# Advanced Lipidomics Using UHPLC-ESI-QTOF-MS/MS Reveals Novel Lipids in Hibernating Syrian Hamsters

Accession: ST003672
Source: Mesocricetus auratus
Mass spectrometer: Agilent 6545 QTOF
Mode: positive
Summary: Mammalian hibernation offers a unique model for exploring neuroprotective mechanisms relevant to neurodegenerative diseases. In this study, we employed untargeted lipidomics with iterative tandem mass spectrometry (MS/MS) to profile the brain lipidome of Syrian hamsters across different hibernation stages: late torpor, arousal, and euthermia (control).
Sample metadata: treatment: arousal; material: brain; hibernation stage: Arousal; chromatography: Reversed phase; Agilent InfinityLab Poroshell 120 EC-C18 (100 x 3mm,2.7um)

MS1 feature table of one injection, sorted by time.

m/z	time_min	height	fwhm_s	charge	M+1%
638.999	17.98	1.3e3	6	-	-
474.992	17.98	1.2e3	4	-	-
696.979	17.98	7.2e2	4	-	-
188.968	18.00	2.0e3	5	-	-
392.990	18.00	1.6e3	20	-	-
242.977	18.00	1.5e3	5	-	-
352.975	18.00	1.2e3	4	-	-
270.971	18.00	1.1e3	5	-	-
434.979	18.00	7.8e2	4	-	-
490.988	18.00	7.4e2	11	-	-
543.344	18.01	2.8e3	3	-	-
846.620	18.01	2.4e3	5	1	40
103.956	18.01	2.2e3	8	-	-
872.637	18.01	1.3e3	6	1	59
395.411	18.01	8.7e2	5	-	-
844.606	18.03	5.0e3	6	1	55
818.590	18.03	4.5e3	6	1	54
248.897	18.03	1.5e3	6	-	-
206.910	18.03	1.5e3	6	-	-
790.559	18.03	1.2e3	7	-	-
840.573	18.03	7.9e2	5	1	55
868.604	18.03	7.5e2	5	-	-
866.587	18.03	7.3e2	6	-	-
858.621	18.03	7.3e2	6	-	-
330.900	18.03	7.3e2	6	-	-
106.905	18.05	4.2e3	7	-	-
108.904	18.05	3.5e3	7	-	-
215.223	18.05	2.1e3	6	-	-
306.852	18.05	1.4e3	4	-	-
203.223	18.05	1.1e3	7	-	-
105.954	18.05	1.0e3	9	-	-
149.931	18.05	8.0e2	7	-	-
232.930	18.06	1.1e3	10	-	-
147.931	18.06	9.1e2	7	-	-
146.165	18.08	8.8e2	7	-	-
129.139	18.08	8.3e2	7	-	-
104.107	18.10	2.7e3	11	-	-
227.223	18.10	1.4e3	12	-	-
543.343	18.11	3.6e3	4	-	-
760.585	18.11	2.0e3	6	1	43
157.108	18.20	2.0e3	17	-	-
132.077	18.25	1.6e3	15	-	-
157.975	18.25	9.6e2	26	-	-
155.974	18.28	9.4e2	18	-	-
367.270	18.48	7.6e2	19	-	-
760.585	18.88	1.4e3	8	-	-
